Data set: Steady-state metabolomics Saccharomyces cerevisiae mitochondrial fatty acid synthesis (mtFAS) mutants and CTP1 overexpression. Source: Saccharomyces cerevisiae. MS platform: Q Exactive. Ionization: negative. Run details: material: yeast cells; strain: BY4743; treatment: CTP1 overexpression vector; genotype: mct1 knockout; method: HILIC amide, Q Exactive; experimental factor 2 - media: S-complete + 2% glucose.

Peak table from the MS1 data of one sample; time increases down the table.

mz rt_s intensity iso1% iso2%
248.078 491 5.7e6 - -
267.146 491 4.7e6 - -
235.073 491 4.5e6 - -
381.131 491 4.2e6 - -
131.085 491 4.1e6 - -
245.093 491 3.6e6 - -
215.112 491 3.4e6 - -
383.059 491 3.0e6 - -
110.098 491 2.8e6 - -
278.103 491 2.4e6 - -
335.092 491 1.6e6 - -
643.206 491 1.6e6 43 -
638.199 491 7.9e6 26 -
188.093 491 3.1e6 - -
365.135 492 9.1e6 - -
236.093 492 8.5e6 - -
435.199 492 4.6e6 15 -
237.088 492 4.3e6 - -
124.008 492 4.0e6 - -
642.206 492 3.0e6 - -
152.108 492 2.7e6 - -
256.119 492 2.5e6 - -
126.093 492 1.8e6 - -
371.194 492 1.6e6 - -
222.044 492 1.5e6 - -
245.122 492 5.4e6 - -
284.162 492 3.6e6 - -
165.075 492 3.3e6 - -
120.013 492 2.4e6 - -
275.133 492 2.0e6 - -
145.062 492 1.7e6 - -
131.038 493 4.1e6 - -
91.030 493 9.0e6 - -
83.025 493 7.6e6 - -
115.077 493 3.4e6 - -
262.093 493 2.4e6 - -
202.116 493 2.3e6 - -
121.030 493 2.2e6 - -
120.021 493 2.0e6 - -
128.072 493 1.8e6 - -
327.128 493 1.5e6 - -
164.047 493 2.3e6 - -
82.030 493 2.0e6 - -
288.109 493 1.6e6 - -
142.041 493 1.7e6 - -
190.062 493 1.7e6 - -
229.084 494 1.6e6 - -
193.035 494 1.0e7 - -
71.016 494 6.3e6 - -
83.014 494 3.8e6 - -
196.062 494 3.5e6 - -
133.052 494 3.2e6 - -
123.020 494 2.5e6 - -
141.031 494 2.3e6 - -
198.041 494 2.1e6 - -
200.058 494 2.0e6 - -
159.041 494 1.9e6 - -
203.058 494 1.7e6 - -
131.046 494 1.6e6 - -
135.020 494 1.6e6 - -
195.051 494 9.2e6 - -
131.095 494 4.2e6 - -
429.199 494 4.2e6 - -
234.135 494 3.9e6 - -
642.206 494 3.9e6 - -
121.041 494 2.5e6 - -
141.020 494 2.5e6 - -
377.157 494 2.1e6 - -
90.010 494 4.9e6 - -
150.068 494 3.0e6 - -
123.057 494 2.2e6 - -
201.078 494 2.1e6 - -
130.041 495 1.1e7 17 -
132.057 495 9.8e6 - -
120.057 495 7.7e6 6 -
121.052 495 7.6e6 - -
163.063 495 4.9e6 - -
144.057 495 3.7e6 - -
131.037 495 3.2e6 - -
173.047 495 3.1e6 - -
116.026 495 3.1e6 - -
172.063 495 2.5e6 - -
214.074 495 2.5e6 - -
189.088 495 2.4e6 - -
228.089 495 2.3e6 - -
185.083 495 2.1e6 - -
169.052 495 1.9e6 - -
107.037 495 1.1e7 6 -
83.025 495 6.7e6 - -
118.041 495 5.9e6 - -
134.036 495 5.7e6 - -
119.025 495 2.7e6 - -
133.041 495 2.6e6 - -
156.057 495 2.3e6 - -
177.078 495 2.2e6 - -
173.083 495 2.1e6 - -
212.094 495 2.0e6 - -
199.063 495 1.6e6 - -
172.052 495 1.5e6 - -
103.004 495 4.9e6 - -
83.014 495 4.3e6 - -
93.010 495 2.7e6 - -
162.068 496 2.8e6 - -
146.073 496 2.7e6 - -
96.082 496 2.2e6 - -
92.026 496 2.9e6 - -
95.025 496 2.1e6 - -
91.030 496 5.9e6 - -
122.036 496 4.7e6 - -
174.067 496 2.3e6 - -
161.084 496 2.0e6 - -
82.041 496 1.6e6 - -
656.156 496 1.5e6 - -
193.035 497 1.0e7 - -
195.051 497 9.9e6 - -
222.077 497 7.6e6 - -
232.065 497 6.9e6 - -
298.130 497 4.9e6 - -
274.105 497 4.9e6 - -
250.076 497 4.9e6 - -
244.065 497 4.2e6 - -
292.086 497 3.8e6 - -
141.020 497 2.7e6 - -
230.115 497 2.6e6 - -
160.077 497 1.8e6 - -
388.173 497 1.6e6 - -
202.088 497 1.5e6 - -
83.014 497 5.6e6 - -
129.050 497 3.1e6 - -
191.020 498 5.2e6 - -
198.041 498 2.8e6 - -
83.014 498 5.9e6 - -
108.021 498 2.7e6 - -
163.025 498 2.5e6 - -
127.004 498 2.1e6 - -
221.030 498 1.7e6 - -
233.068 498 1.6e6 - -
130.041 499 6.6e6 - -
190.074 499 2.6e6 - -
213.089 499 2.1e6 - -
225.090 499 2.0e6 - -
255.100 499 1.7e6 - -
185.047 499 1.5e6 - -
243.100 499 1.5e6 - -
141.020 499 2.4e6 - -
283.105 499 6.9e6 - -
222.062 499 4.2e6 - -
260.078 499 3.8e6 - -
263.079 499 1.7e6 - -
442.102 499 1.7e6 - -
353.157 499 1.5e6 - -
262.039 499 8.6e6 - -
143.046 499 4.4e6 - -
144.030 499 4.2e6 - -
127.052 499 3.5e6 - -
173.039 499 3.0e6 - -
353.102 499 2.4e6 - -
129.104 499 1.6e6 - -
103.004 500 7.5e6 - -
223.046 500 6.3e6 - -
145.015 500 5.5e6 - -
125.036 500 2.6e6 - -
157.015 500 2.3e6 - -
138.020 500 2.2e6 - -
94.030 500 1.6e6 - -
301.104 500 1.6e6 - -
168.031 500 1.5e6 - -
101.027 500 6.0e6 - -
335.092 500 9.1e6 - -
133.052 500 1.5e6 - -
83.014 501 6.5e6 - -
130.083 501 2.8e6 - -
172.045 501 1.9e6 - -
87.012 501 1.5e6 - -
216.089 501 2.6e6 - -
152.047 501 1.7e6 - -
85.032 501 1.5e6 - -
265.094 501 1.5e6 - -
83.025 501 5.1e6 - -
107.045 501 2.3e6 - -
253.131 502 8.8e6 - -
381.131 502 7.2e6 - -
211.001 502 6.3e6 - -
393.188 502 4.9e6 19 -
147.045 502 2.7e6 - -
335.146 502 1.9e6 - -
261.088 502 1.8e6 - -
130.041 502 5.9e6 - -
133.052 502 2.0e6 - -
121.041 502 1.9e6 - -
103.004 503 5.8e6 - -
102.020 503 1.9e6 - -
333.130 503 8.0e6 - -
131.047 503 6.4e6 - -
141.020 503 4.1e6 - -
207.089 503 3.2e6 - -
322.114 503 3.0e6 - -
119.039 503 2.7e6 - -
269.114 504 3.5e6 - -
131.095 504 2.1e6 - -
163.099 504 2.0e6 - -
293.115 504 1.7e6 - -
83.014 504 7.5e6 - -
87.012 505 1.7e6 - -
274.094 505 1.5e6 - -
216.051 505 2.8e6 - -
353.073 505 2.5e6 - -
135.046 505 1.7e6 - -
141.020 505 3.8e6 - -
232.083 505 3.1e6 - -
175.073 506 7.8e6 - -
486.999 506 4.5e6 - -
157.062 506 3.9e6 - -
127.004 506 2.8e6 - -
547.169 506 2.1e6 - -
95.017 506 2.0e6 - -
192.070 506 5.2e6 - -
324.076 506 4.6e6 25 -
260.088 506 3.5e6 - -
481.000 506 2.1e6 - -
269.070 506 1.8e6 - -
318.110 506 1.6e6 - -
206.082 506 1.6e6 - -
107.037 507 7.8e6 - -
133.053 507 1.8e6 - -
203.083 508 9.4e6 - -
180.073 508 7.4e6 - -
282.098 508 4.5e6 - -
384.052 508 3.2e6 - -
324.109 508 3.0e6 - -
178.051 508 2.7e6 - -
484.000 508 2.7e6 - -
142.051 508 2.5e6 - -
292.167 508 2.2e6 - -
276.088 508 1.7e6 - -
489.001 508 1.7e6 - -
223.046 508 8.8e6 - -
424.032 508 5.2e6 - -
163.040 508 4.8e6 - -
264.088 508 4.5e6 - -
275.104 508 3.0e6 - -
249.062 508 2.3e6 - -
135.032 508 1.6e6 - -
117.020 508 9.5e6 - -
191.020 508 7.9e6 - -
147.030 508 6.4e6 - -
216.051 508 5.7e6 - -
133.015 508 5.0e6 - -
235.046 508 4.8e6 - -
253.057 508 4.1e6 - -
105.020 508 3.9e6 - -
163.025 508 3.9e6 - -
221.030 508 2.6e6 - -
265.057 508 2.3e6 - -
121.041 508 2.2e6 - -
251.041 508 2.1e6 - -
186.041 508 1.7e6 - -
99.020 508 1.7e6 - -
142.015 508 1.6e6 - -
202.036 508 1.5e6 - -
187.025 508 1.5e6 - -
73.032 509 1.7e6 - -
103.004 509 9.8e6 - -
141.020 509 6.6e6 - -
115.004 509 6.4e6 - -
111.009 509 6.3e6 - -
278.981 509 5.6e6 - -
127.004 509 5.3e6 - -
126.020 509 4.3e6 - -
198.041 509 4.2e6 - -
234.062 509 4.0e6 - -
173.009 509 3.7e6 - -
157.015 509 3.7e6 - -
191.057 509 3.3e6 - -
138.020 509 3.0e6 - -
214.036 509 2.9e6 - -
232.046 509 2.9e6 - -
140.036 509 2.7e6 - -
189.041 509 2.5e6 - -
257.078 509 2.3e6 - -
205.036 509 2.3e6 - -
246.062 509 2.2e6 - -
156.031 509 2.2e6 - -
154.999 509 2.2e6 - -
168.031 509 2.0e6 - -
295.102 509 1.9e6 - -
152.036 509 1.8e6 - -
220.047 509 1.7e6 - -
150.031 509 1.7e6 - -
344.125 509 1.6e6 - -
262.057 509 1.6e6 - -
184.025 509 1.5e6 - -
110.025 509 3.4e6 - -
164.047 509 2.3e6 - -
149.036 509 1.8e6 - -
107.037 509 7.7e6 - -
83.025 509 5.3e6 - -
351.057 509 1.5e6 - -
484.999 510 2.5e6 - -
209.067 510 2.2e6 - -
83.014 510 8.6e6 - -
199.038 510 7.0e6 - -
379.172 510 5.1e6 17 -
141.020 510 4.5e6 - -
357.089 510 1.9e6 - -
145.062 511 2.3e6 - -
180.060 511 1.0e7 - -
120.039 511 3.6e6 - -
72.017 511 4.8e6 - -
121.041 511 1.6e6 - -
180.073 512 3.9e6 - -
303.120 512 3.5e6 - -
225.062 512 3.7e6 - -
127.004 512 3.6e6 - -
201.041 512 1.6e6 - -
402.078 512 1.5e6 - -
114.028 513 8.8e6 - -
119.039 513 2.7e6 - -
131.040 513 2.7e6 - -
87.045 513 2.1e6 - -
111.009 514 5.2e6 - -
141.020 514 5.5e6 - -
369.068 514 2.1e6 - -
415.184 514 1.8e6 - -
245.043 514 4.5e6 - -
269.088 514 2.2e6 - -
96.960 515 6.1e6 - -
202.084 515 3.2e6 - -
102.020 515 2.3e6 - -
83.014 516 9.4e6 - -
179.063 516 4.7e6 - -
115.040 516 4.4e6 - -
99.046 516 2.8e6 - -
267.072 516 2.4e6 - -
223.046 516 6.5e6 - -
141.020 516 5.6e6 10 -
191.020 516 4.8e6 - -
357.104 516 4.5e6 - -
165.041 516 3.8e6 - -
163.025 516 3.1e6 - -
111.009 516 5.5e6 - -
383.065 516 1.9e6 - -
87.012 516 1.9e6 - -
103.004 517 9.2e6 - -
401.076 517 7.1e6 - -
86.033 517 3.1e6 - -
96.009 517 2.3e6 - -
135.032 517 1.6e6 - -
83.014 517 8.9e6 - -
107.037 517 5.5e6 - -
83.025 518 5.1e6 - -
161.057 518 4.3e6 - -
119.039 518 2.8e6 - -
227.104 518 2.6e6 - -
159.030 518 9.9e6 - -
75.009 518 8.0e6 - -
237.062 518 6.5e6 - -
141.020 518 5.8e6 - -
191.020 518 5.4e6 - -
216.052 518 5.1e6 - -
111.009 518 4.8e6 - -
127.004 518 4.7e6 - -
259.130 518 4.3e6 - -
353.073 518 4.1e6 - -
218.067 518 4.0e6 - -
253.057 518 3.9e6 - -
137.036 518 2.7e6 - -
257.078 518 2.5e6 - -
232.046 518 2.4e6 - -
219.051 518 2.4e6 - -
486.000 518 2.2e6 - -
246.062 518 2.1e6 - -
273.109 518 2.0e6 - -
127.040 518 1.9e6 - -
205.036 518 1.8e6 - -
217.036 518 1.8e6 - -
230.067 518 1.7e6 - -
168.031 518 1.7e6 - -
186.041 518 1.6e6 - -
255.062 518 1.6e6 - -
202.036 518 1.5e6 - -
355.088 519 9.3e6 15 -
223.046 519 8.4e6 - -
235.046 519 5.7e6 - -
234.062 519 5.4e6 - -
207.051 519 4.7e6 - -
371.083 519 3.0e6 - -
337.078 519 2.7e6 - -
171.030 519 2.6e6 - -
265.057 519 2.5e6 - -
335.062 519 2.0e6 - -
221.031 519 1.9e6 - -
369.067 519 1.7e6 - -
153.020 519 1.7e6 - -
273.073 519 1.7e6 - -
121.041 519 1.5e6 - -
351.057 519 1.5e6 - -
107.037 519 5.4e6 - -
98.025 520 1.0e7 - -
83.014 520 7.9e6 - -
